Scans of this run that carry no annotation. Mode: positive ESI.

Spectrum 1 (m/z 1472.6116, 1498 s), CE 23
- big peaks, over 30%: 202.0780
- mid-size peaks, 10 to 30%: 150.9492,253.8159,373.9194,691.5687,1072.4790

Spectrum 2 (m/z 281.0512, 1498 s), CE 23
- big peaks, over 30%: 202.0775,281.0514
- mid-size peaks, 10 to 30%: 54.9709,63.9399,163.8632,194.8721,196.1951

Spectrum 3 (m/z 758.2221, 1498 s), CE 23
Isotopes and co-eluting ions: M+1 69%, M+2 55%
- big peaks, over 30%: 299.0617,355.0695,359.0279,415.0361,429.0890,503.1075
- mid-size peaks, 10 to 30%: 149.0449,202.0777,221.0845,239.0951,281.0512,341.0191
- small peaks, up to 10%: 107.9669,167.0558,225.0431,295.1039,475.0040,758.2204

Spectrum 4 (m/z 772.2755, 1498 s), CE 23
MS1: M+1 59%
- big peaks, over 30%: 202.0779
- mid-size peaks, 10 to 30%: 104.0517,148.0045,152.0867,178.9747,370.9803,429.8542,481.2331,604.2214,639.9261

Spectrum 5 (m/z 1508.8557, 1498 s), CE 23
- big peaks, over 30%: 202.0778
- mid-size peaks, 10 to 30%: 166.8441,215.7780,219.6370,316.6299,354.1304,356.7003,582.8974,1084.4637,1499.8218

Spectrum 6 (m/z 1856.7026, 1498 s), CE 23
- big peaks, over 30%: 202.0782
- mid-size peaks, 10 to 30%: 212.2360,219.7935,373.2132,388.3921,411.3182,692.1238,978.0864,1088.8979,1191.8455,1426.2192

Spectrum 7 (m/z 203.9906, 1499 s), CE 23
- big peaks, over 30%: 202.0780,203.9906
- mid-size peaks, 10 to 30%: 175.0298

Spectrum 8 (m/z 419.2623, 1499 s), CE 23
- big peaks, over 30%: 202.0777
- mid-size peaks, 10 to 30%: 61.9184,88.8997,105.9439,158.8365,198.9952,235.0627,269.2934,282.9054,320.0164,393.3040

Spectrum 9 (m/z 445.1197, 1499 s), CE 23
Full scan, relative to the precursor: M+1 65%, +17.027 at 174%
- big peaks, over 30%: 202.0777,359.0290
- mid-size peaks, 10 to 30%: 100.0898,310.3688

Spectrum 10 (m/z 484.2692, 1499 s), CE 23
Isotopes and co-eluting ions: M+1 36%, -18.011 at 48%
- big peaks, over 30%: 202.0780,484.2740
- mid-size peaks, 10 to 30%: 55.8994,60.9024,402.6987

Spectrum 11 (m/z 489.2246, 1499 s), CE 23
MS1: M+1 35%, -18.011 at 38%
- big peaks, over 30%: 202.0781,489.2249
- mid-size peaks, 10 to 30%: 418.9952
- small peaks, up to 10%: 90.0806,180.0766,200.0997,453.5371

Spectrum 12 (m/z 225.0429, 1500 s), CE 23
- big peaks, over 30%: 202.0780,225.0430
- mid-size peaks, 10 to 30%: 57.9607,108.0980,108.9568,144.0337

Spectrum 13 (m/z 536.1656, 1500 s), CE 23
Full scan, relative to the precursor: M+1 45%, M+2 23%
- big peaks, over 30%: 202.0774,299.0621,415.0369,503.1064
- mid-size peaks, 10 to 30%: 63.9866,64.9852,113.1536,259.1846,277.2833,281.0513,361.9100

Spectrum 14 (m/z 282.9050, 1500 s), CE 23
- big peaks, over 30%: 202.0774
- mid-size peaks, 10 to 30%: 71.0547,74.8876,94.8963,120.8640,141.8928,156.9911,214.9182,225.7815

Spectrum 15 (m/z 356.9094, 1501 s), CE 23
- big peaks, over 30%: 202.0773
- mid-size peaks, 10 to 30%: 151.1521

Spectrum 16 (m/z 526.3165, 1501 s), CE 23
- big peaks, over 30%: 202.0778
- mid-size peaks, 10 to 30%: 58.9589,132.9012,155.0259,203.0810,261.9769,412.2068

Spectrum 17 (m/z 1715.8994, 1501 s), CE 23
- big peaks, over 30%: 202.0774
- mid-size peaks, 10 to 30%: 205.7732,232.9224,338.9375,361.2936,409.1162,464.2600,669.2262,672.9594,676.6960,701.3860,707.4588,714.1224,957.2729,1086.2926

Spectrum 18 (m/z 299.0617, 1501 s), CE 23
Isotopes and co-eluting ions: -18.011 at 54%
- big peaks, over 30%: 202.0781
- mid-size peaks, 10 to 30%: 90.9201,180.0741,233.1896,281.0519

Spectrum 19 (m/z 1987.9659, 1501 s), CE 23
- big peaks, over 30%: 202.0778,543.1531,799.6274
- mid-size peaks, 10 to 30%: 197.1517,202.2392,370.1850,685.3848,723.2733,1261.0569

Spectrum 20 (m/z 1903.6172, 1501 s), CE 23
- big peaks, over 30%: 202.0778
- mid-size peaks, 10 to 30%: 201.7070,268.8181,585.6359,591.6800,827.8666,913.2314,1033.7460,1765.8591

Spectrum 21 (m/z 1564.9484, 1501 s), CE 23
- big peaks, over 30%: 202.0778
- mid-size peaks, 10 to 30%: 182.9288,184.6266,276.0700,374.7699,416.9136,533.6891,902.2429

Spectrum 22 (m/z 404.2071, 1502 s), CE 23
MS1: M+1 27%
- big peaks, over 30%: 202.0775
- mid-size peaks, 10 to 30%: 53.7182,54.7690,59.8686,78.5519,81.3926,82.1403,85.7598,88.0404,91.6000,103.2469,114.5666,128.5562,133.6474,147.2876,182.3437,238.1824

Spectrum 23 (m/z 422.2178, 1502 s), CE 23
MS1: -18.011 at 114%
- big peaks, over 30%: 202.0771
- mid-size peaks, 10 to 30%: 83.2788,84.3847,86.3239,88.6426,91.4361,137.5120,148.4843,150.3515,168.9436,194.5815,314.3403

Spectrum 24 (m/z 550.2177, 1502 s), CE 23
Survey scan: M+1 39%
- big peaks, over 30%: 202.0780,203.0821,383.1902
- mid-size peaks, 10 to 30%: 160.8084,171.8864,267.1129,532.8317

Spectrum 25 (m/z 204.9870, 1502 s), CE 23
- big peaks, over 30%: 202.0781,204.9870
- mid-size peaks, 10 to 30%: 74.8863,88.9781

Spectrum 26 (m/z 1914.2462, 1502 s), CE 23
- big peaks, over 30%: 202.0782,255.8741
- mid-size peaks, 10 to 30%: 163.6673,164.5658,241.5860,413.0580,577.2994,675.1259,786.4041

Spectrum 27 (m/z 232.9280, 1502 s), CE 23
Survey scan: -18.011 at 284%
- big peaks, over 30%: 202.0772
- mid-size peaks, 10 to 30%: 54.9271,88.9781,170.8061,207.1211

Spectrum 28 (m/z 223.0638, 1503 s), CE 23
- big peaks, over 30%: 202.0775,223.0635
- mid-size peaks, 10 to 30%: 126.9201,181.9995,207.0327
- small peaks, up to 10%: 73.0285,111.1024,136.8829,157.8436,157.9140,161.0930,178.0852

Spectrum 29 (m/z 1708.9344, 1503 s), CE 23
- big peaks, over 30%: 202.0780
- mid-size peaks, 10 to 30%: 158.2207,227.7933,256.7212,811.4172,875.3064,1556.4747

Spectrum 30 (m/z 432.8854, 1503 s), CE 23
- big peaks, over 30%: 202.0775
- mid-size peaks, 10 to 30%: 58.0120,118.8517,197.0859,297.9862

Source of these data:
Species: Homo sapiens
Acquired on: Thermo Orbitrap Exploris 240
Treatment: HCMV infection (TB40/E-GFP)
Material: cultured fibroblast cells
Strain: HFF-hTERT fibroblasts
Time: 24 hours post infection
Sample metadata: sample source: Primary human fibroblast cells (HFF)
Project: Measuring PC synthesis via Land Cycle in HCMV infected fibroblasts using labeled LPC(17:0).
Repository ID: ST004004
